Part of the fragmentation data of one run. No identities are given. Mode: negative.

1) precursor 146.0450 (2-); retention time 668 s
strong (>30%): 85.028
medium (5-30%): 146.045 102.055
weak (<5%): 76.288 83.361 83.274 96.037 100.897 79.613 83.382 91.514 91.417 83.520 79.719 76.231 83.356 91.767 159.070 83.251 142.427 73.032 131.632

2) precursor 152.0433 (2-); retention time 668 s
strong (>30%): 152.044 88.039
medium (5-30%): 86.023 126.016 155.388 96.221 133.214 107.877 121.779 58.934 110.876 77.939 155.220 70.539
weak (<5%): 139.086 76.919 70.526 61.258 67.817 149.526 61.844 73.565 66.036 122.250 50.544

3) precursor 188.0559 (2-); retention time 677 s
strong (>30%): 128.034 188.056 102.055 170.045 144.066 59.013
medium (5-30%): 100.076 146.045 126.055 58.029
weak (<5%): 84.044 76.858 183.906 76.874 107.877 76.862 80.326 133.450 92.217 84.004 83.956 86.362 76.774 76.769 77.944 83.999 96.228 73.624 123.906 106.951

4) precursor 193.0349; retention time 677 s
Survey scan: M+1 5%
strong (>30%): 72.992 59.013 113.024 101.023 71.013 85.028 193.035
medium (5-30%): 103.003 73.028 131.034 89.023
weak (<5%): 157.014 77.088 162.963 61.952

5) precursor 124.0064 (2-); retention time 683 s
strong (>30%): 124.007 79.956
weak (<5%): 106.980 64.969 80.964

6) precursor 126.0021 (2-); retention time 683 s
strong (>30%): 126.002 81.952
medium (5-30%): 81.960
weak (<5%): 108.976 76.940 133.322 107.876 77.044

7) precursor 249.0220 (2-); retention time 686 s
strong (>30%): 124.007
medium (5-30%): 79.956
weak (<5%): 157.013

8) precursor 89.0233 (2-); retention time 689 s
strong (>30%): 89.023
weak (<5%): 71.013 107.879 58.936 79.655 76.247 91.493 96.227 77.943 87.135 76.232 96.009 79.676 87.007 91.465 84.780 83.269 79.671 95.944 76.227 83.462 51.127

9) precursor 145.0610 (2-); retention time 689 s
strong (>30%): 145.061 127.051
medium (5-30%): 128.034 109.039 125.035 101.071 84.044 83.049
weak (<5%): 121.780 86.360 79.668 96.220 83.192 83.411 87.258 77.780 83.277 107.877 95.982 83.180 73.100 70.693 83.387 66.396 129.665

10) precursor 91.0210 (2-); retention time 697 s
strong (>30%): 74.990 93.000
medium (5-30%): 91.021 59.966 59.013
weak (<5%): 75.961

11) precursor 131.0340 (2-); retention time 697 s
strong (>30%): 87.044 131.034
medium (5-30%): 113.023
weak (<5%): 133.049 77.938 80.113 70.691 76.699 80.145 76.599 107.872 73.465 108.965 100.930 73.403 83.600 101.315 73.200 87.687 140.239 51.229

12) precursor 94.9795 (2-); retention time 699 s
strong (>30%): 76.969 94.980

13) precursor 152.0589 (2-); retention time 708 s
strong (>30%): 107.066 152.059 134.048
weak (<5%): 155.728 107.880 77.836 133.509 77.942 155.744 80.632 77.846 97.176 65.143 84.368 63.559 73.590

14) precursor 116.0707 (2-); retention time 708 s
strong (>30%): 116.071
weak (<5%): 76.909 76.796 84.203 96.219 58.936 128.959 133.391 58.932 97.117 101.187 121.778 73.933 70.708 70.935 77.160 117.769 83.961 73.811 84.345 65.373

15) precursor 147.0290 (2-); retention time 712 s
strong (>30%): 147.029 87.008 85.029 103.058 129.038
medium (5-30%): 129.019 57.033 102.055 103.039
weak (<5%): 59.013 101.023 96.231 78.328 86.367 76.214 83.293 87.208 79.636 155.837 100.771 76.267 77.844 91.508 83.554 83.389

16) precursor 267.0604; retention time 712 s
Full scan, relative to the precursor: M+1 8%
strong (>30%): 111.008 113.012 267.062
medium (5-30%): 112.011 175.014 87.008 173.009 89.012
weak (<5%): 67.018 57.033 174.012 88.011 107.883 85.028

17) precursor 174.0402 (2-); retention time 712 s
strong (>30%): 88.039 132.066 174.040 130.050
medium (5-30%): 114.019 58.029 115.003 112.011 59.013 156.030 86.060 157.060
weak (<5%): 112.039 71.013 111.007 133.207 155.373 76.696 77.942 107.881 183.566 73.573 128.082 92.113 125.384 86.361 54.127 70.698 73.652 63.841 101.356 55.331 73.582

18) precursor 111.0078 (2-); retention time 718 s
strong (>30%): 111.008 78.958
medium (5-30%): 67.018 70.575 58.931 70.690 77.938
weak (<5%): 70.544 121.777 64.412 83.999 80.333 73.563 70.566

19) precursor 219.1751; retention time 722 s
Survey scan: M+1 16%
strong (>30%): 219.176
weak (<5%): 84.021 107.879 76.911 203.145 84.069 76.878 133.065 84.026 183.808 80.103

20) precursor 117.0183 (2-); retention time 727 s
strong (>30%): 73.028
medium (5-30%): 117.018
weak (<5%): 96.219 107.870 86.358 87.628 79.794 54.123 133.632 99.007 55.018 58.931 83.435 64.409 76.565 73.316 73.269 76.541 68.817

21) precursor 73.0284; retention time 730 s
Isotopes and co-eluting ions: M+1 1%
strong (>30%): 73.028
weak (<5%): 55.018 70.437 70.429 62.824

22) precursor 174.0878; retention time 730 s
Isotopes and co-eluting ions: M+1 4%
strong (>30%): 131.082
weak (<5%): 112.011 128.034 174.088 130.050

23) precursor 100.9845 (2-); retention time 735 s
strong (>30%): 56.995 60.992
medium (5-30%): 80.227 76.911 73.668
weak (<5%): 80.245 87.934 107.880 73.624 70.513 86.364 67.718 67.470

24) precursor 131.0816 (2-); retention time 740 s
strong (>30%): 131.082
weak (<5%): 133.294 107.872 92.369 87.043 67.861 53.927 82.260 53.408 69.697 121.773 56.491 70.421 64.688 57.962

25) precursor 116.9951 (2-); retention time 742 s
strong (>30%): 73.028
medium (5-30%): 99.008

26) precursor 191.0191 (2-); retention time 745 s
strong (>30%): 59.013 112.987 103.003
medium (5-30%): 87.008 191.019
weak (<5%): 130.997 72.992 149.008 84.992

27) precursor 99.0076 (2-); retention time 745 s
strong (>30%): 99.008
medium (5-30%): 55.018 77.945 76.207 96.229 86.366 54.129 83.288 87.140 64.667 70.698 70.229 73.172 73.008 50.981

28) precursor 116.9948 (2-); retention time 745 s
strong (>30%): 73.028
medium (5-30%): 99.008

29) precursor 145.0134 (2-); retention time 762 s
strong (>30%): 101.024
medium (5-30%): 145.013 57.033 73.028
weak (<5%): 76.955 70.691 86.359 64.412 133.316 96.218 56.994 138.554 80.124 121.779 101.773 155.509 77.941 76.695 91.236 77.935 58.686

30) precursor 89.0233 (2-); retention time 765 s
strong (>30%): 89.023
weak (<5%): 96.224 87.007 79.469 77.942 79.653 87.026 79.704 76.098 79.673 95.846 83.311 71.012 72.831 64.415 54.127 83.096 56.175

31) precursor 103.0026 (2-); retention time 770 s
strong (>30%): 59.013
medium (5-30%): 103.003
weak (<5%): 76.853 76.797 77.946 73.555 76.858 86.368 96.724 73.621 73.638

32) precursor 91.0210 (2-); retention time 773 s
strong (>30%): 74.990 93.000
medium (5-30%): 91.021 59.966
weak (<5%): 75.961 59.013 107.881

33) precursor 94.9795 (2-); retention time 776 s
strong (>30%): 76.969 94.980

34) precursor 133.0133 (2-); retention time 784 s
strong (>30%): 115.003 71.013 133.013
medium (5-30%): 72.992 89.023
weak (<5%): 80.298 76.845 77.941 107.879 84.016 76.864 101.131 80.272 76.743 87.916 83.994 70.695 80.303 106.916 73.611 54.126 154.991 84.489 60.978 57.452

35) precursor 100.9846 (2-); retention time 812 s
strong (>30%): 56.995 60.992
medium (5-30%): 107.872 86.357
weak (<5%): 67.212 73.050 76.253 76.257 51.376 68.997 76.556 95.762 53.310 73.538

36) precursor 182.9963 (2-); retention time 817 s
strong (>30%): 182.997 80.964
medium (5-30%): 101.023
weak (<5%): 79.956 155.384 77.944 107.882 92.062 76.711 133.215 76.763 87.727 91.952 73.530 83.907 76.786 91.925 101.501 76.661 83.843 54.128 159.072 106.376 83.786 188.906 96.491 73.415 77.847 76.511 133.226 121.786 80.193 80.120 70.502 83.725 59.661

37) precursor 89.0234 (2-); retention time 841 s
strong (>30%): 89.023
weak (<5%): 71.013 86.371 73.141 54.133 76.252 91.559 73.145 70.033 73.044 83.406 70.037 70.124 67.452 91.463 100.998 56.239

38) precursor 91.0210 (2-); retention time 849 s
strong (>30%): 74.990 93.000
medium (5-30%): 91.021 59.966
weak (<5%): 75.961 59.012

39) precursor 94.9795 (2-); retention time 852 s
strong (>30%): 76.969 94.980

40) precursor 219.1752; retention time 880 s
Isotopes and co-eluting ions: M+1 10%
strong (>30%): 219.176
weak (<5%): 80.100 101.106

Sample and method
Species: Homo sapiens
Instrument: Thermo Q Exactive HF hybrid Orbitrap
Time: infancy
Clinical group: not peanut allergic (tolerant)
Material: feces
Sample: chromatography: HILIC; SeQuant ZIC-pHILIC (150 x 2.1 mm,5um); allergic infant: Tolerant infant
Title: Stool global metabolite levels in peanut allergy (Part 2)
